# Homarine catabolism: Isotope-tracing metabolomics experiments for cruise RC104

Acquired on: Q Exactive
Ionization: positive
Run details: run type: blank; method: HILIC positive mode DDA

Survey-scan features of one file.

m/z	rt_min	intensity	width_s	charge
232.983	22.98	3.2e4	122	-
141.014	22.98	2.1e4	63	-
201.030	22.98	1.7e4	48	-
498.914	22.98	1.4e4	19	-
316.995	22.98	1.0e4	12	-
103.552	22.98	1.0e4	13	-
242.996	22.98	8.2e3	11	-
99.092	22.98	7.8e3	22	-
346.942	22.98	7.4e3	13	-
111.117	23.00	9.2e3	58	-
179.054	23.00	8.6e3	67	-
238.035	23.00	8.3e3	15	-
257.986	23.00	7.8e3	11	-
147.008	23.00	7.6e3	13	-
237.954	23.00	7.0e3	16	-
88.089	23.02	1.0e4	76	-
257.962	23.02	8.7e3	13	-
230.084	23.04	9.8e3	22	-
280.999	23.04	8.6e3	10	-
200.045	23.04	8.3e3	16	-
123.394	23.07	1.8e4	9	-
168.050	23.07	1.4e4	41	-
663.860	23.07	1.3e4	90	-
208.967	23.07	1.1e4	55	-
512.894	23.07	9.8e3	48	-
134.012	23.07	9.8e3	7	-
115.095	23.07	9.7e3	37	-
283.954	23.07	8.7e3	24	-
394.006	23.07	7.3e3	8	-
206.934	23.09	1.8e4	59	-
159.975	23.09	9.9e3	24	-
747.830	23.09	8.7e3	16	-
158.154	23.09	8.3e3	11	-
499.951	23.09	7.4e3	17	-
414.980	23.11	2.5e4	137	-
145.019	23.11	1.1e4	13	-
309.954	23.11	1.0e4	13	-
91.029	23.11	9.8e3	18	-
157.031	23.11	7.3e3	9	-
156.984	23.13	3.5e4	11	-
501.913	23.13	3.0e4	50	-
412.947	23.13	1.9e4	38	-
415.981	23.13	1.7e4	47	-
312.016	23.13	1.6e4	53	-
192.954	23.13	1.5e4	41	-
218.003	23.13	1.1e4	15	-
179.064	23.13	1.0e4	18	-
182.028	23.13	8.6e3	11	-
141.067	23.13	5.8e3	19	-
498.950	23.15	1.5e4	64	-
558.917	23.15	1.4e4	28	-
603.893	23.15	9.4e3	14	-
122.071	23.15	7.8e3	7	-
80.980	23.15	7.4e3	17	-
270.011	23.18	2.5e4	61	-
186.054	23.18	1.3e4	15	-
123.055	23.18	7.7e3	52	-
126.035	23.20	2.3e4	53	-
123.394	23.20	2.2e4	28	-
122.688	23.20	2.1e4	34	-
123.065	23.20	1.5e4	30	-
186.961	23.20	1.4e4	93	-
191.957	23.20	1.3e4	52	-
274.998	23.20	1.1e4	58	-
153.033	23.20	9.5e3	18	-
604.895	23.20	6.4e3	8	-
75.094	23.22	1.4e4	20	-
241.010	23.22	1.3e4	26	-
238.035	23.22	9.5e3	25	-
184.029	23.25	2.6e4	65	-
247.960	23.25	2.4e4	97	-
77.039	23.25	2.1e4	18	-
517.891	23.25	1.9e4	34	-
368.957	23.25	1.6e4	46	-
647.883	23.25	1.5e4	66	-
308.990	23.25	1.2e4	93	-
665.858	23.25	8.5e3	15	-
525.893	23.25	8.0e3	8	-
352.980	23.27	2.4e4	44	-
167.013	23.27	1.4e4	56	-
503.911	23.27	1.4e4	66	-
354.977	23.27	1.1e4	42	-
649.881	23.27	1.1e4	37	-
157.031	23.27	8.9e3	35	-
301.952	23.30	1.8e4	50	-
524.896	23.30	1.3e4	18	-
749.830	23.30	1.2e4	10	-
215.145	23.30	1.0e4	19	-
182.034	23.32	2.7e4	79	-
224.036	23.32	2.7e4	68	-
216.005	23.32	2.0e4	56	-
544.937	23.32	1.4e4	49	-
245.010	23.32	9.5e3	25	-
289.000	23.34	2.0e4	62	-
242.019	23.34	1.9e4	44	-
168.050	23.34	1.6e4	8	-
102.029	23.34	1.6e4	47	-
201.001	23.34	1.1e4	58	-
226.034	23.34	1.1e4	30	-
279.159	23.34	1.0e4	7	-
